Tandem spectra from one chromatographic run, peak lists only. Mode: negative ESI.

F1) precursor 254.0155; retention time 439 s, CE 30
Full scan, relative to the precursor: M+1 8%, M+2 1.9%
mass|Abundance
61.9871|1000

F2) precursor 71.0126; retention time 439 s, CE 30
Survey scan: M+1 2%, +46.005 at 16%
mass|Abundance
53.0020|77
58.6709|36
71.0126|1000

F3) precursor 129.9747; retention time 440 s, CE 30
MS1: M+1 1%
mass|Abundance
61.9871|1000

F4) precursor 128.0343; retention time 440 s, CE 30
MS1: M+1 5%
mass|Abundance
82.0288|17
128.0343|1000

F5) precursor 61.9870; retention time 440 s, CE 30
mass|Abundance
61.9870|1000

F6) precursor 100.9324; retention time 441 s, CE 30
mass|Abundance
55.0178|191
59.0128|42
73.0282|78
100.9324|1000

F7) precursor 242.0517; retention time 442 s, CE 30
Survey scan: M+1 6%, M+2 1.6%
mass|Abundance
61.9871|1000

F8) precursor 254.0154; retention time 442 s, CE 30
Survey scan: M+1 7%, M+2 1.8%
mass|Abundance
61.9870|1000

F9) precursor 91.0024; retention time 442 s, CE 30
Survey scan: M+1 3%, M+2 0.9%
mass|Abundance
50.1326|917
64.6467|810
72.4448|716
72.6573|791
87.9320|1000

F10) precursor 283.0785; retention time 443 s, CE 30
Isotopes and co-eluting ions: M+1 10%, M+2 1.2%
mass|Abundance
61.9870|1000

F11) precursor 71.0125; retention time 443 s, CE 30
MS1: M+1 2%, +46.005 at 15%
mass|Abundance
53.0019|43
71.0126|1000

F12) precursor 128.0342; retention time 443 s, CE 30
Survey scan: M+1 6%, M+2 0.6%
mass|Abundance
82.0287|13
128.0343|1000

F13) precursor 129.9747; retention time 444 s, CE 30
mass|Abundance
61.9871|1000

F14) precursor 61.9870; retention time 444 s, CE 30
mass|Abundance
61.9870|1000

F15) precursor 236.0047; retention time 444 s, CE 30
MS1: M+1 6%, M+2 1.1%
mass|Abundance
61.9870|1000
142.9976|107

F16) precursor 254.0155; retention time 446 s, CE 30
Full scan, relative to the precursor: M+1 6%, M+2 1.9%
mass|Abundance
61.9870|1000

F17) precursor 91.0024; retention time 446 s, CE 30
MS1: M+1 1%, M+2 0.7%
mass|Abundance
66.0760|1000

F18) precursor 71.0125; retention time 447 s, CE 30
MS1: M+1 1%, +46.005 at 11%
mass|Abundance
53.0020|34
60.0543|39
60.1401|31
71.0125|1000

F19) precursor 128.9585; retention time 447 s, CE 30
mass|Abundance
57.0333|815
58.0352|165
67.0177|1000
85.0283|200

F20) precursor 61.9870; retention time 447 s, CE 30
mass|Abundance
61.9870|1000

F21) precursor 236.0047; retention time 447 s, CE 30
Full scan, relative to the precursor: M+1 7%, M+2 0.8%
mass|Abundance
61.9871|1000
142.9976|106

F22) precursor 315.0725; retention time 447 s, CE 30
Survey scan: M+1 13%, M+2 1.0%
mass|Abundance
109.0284|243
152.0106|106
153.0185|658
315.0727|1000

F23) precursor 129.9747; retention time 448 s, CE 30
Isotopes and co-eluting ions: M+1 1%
mass|Abundance
61.9871|1000

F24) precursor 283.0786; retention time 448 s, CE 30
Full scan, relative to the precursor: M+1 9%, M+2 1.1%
mass|Abundance
61.9871|1000

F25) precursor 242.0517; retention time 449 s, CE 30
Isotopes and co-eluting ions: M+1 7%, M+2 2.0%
mass|Abundance
61.9870|1000

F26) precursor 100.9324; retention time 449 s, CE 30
mass|Abundance
55.0178|84
73.0283|56
83.0125|53
100.9325|1000

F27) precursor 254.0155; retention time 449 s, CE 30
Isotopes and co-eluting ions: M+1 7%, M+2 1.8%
mass|Abundance
61.9870|1000

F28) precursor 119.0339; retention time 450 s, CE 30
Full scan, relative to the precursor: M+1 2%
mass|Abundance
59.0125|201
71.0124|1000
72.9917|537
119.0339|625

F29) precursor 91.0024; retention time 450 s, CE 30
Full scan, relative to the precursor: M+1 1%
mass|Abundance
57.9294|1000
68.4277|862

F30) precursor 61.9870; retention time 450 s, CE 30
mass|Abundance
61.9870|1000

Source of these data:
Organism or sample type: Arabidopsis thaliana
Instrument: Thermo Q Exactive HF hybrid Orbitrap
This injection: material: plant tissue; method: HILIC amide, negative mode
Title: Arabidopsis Nit1 knockout metabolomics
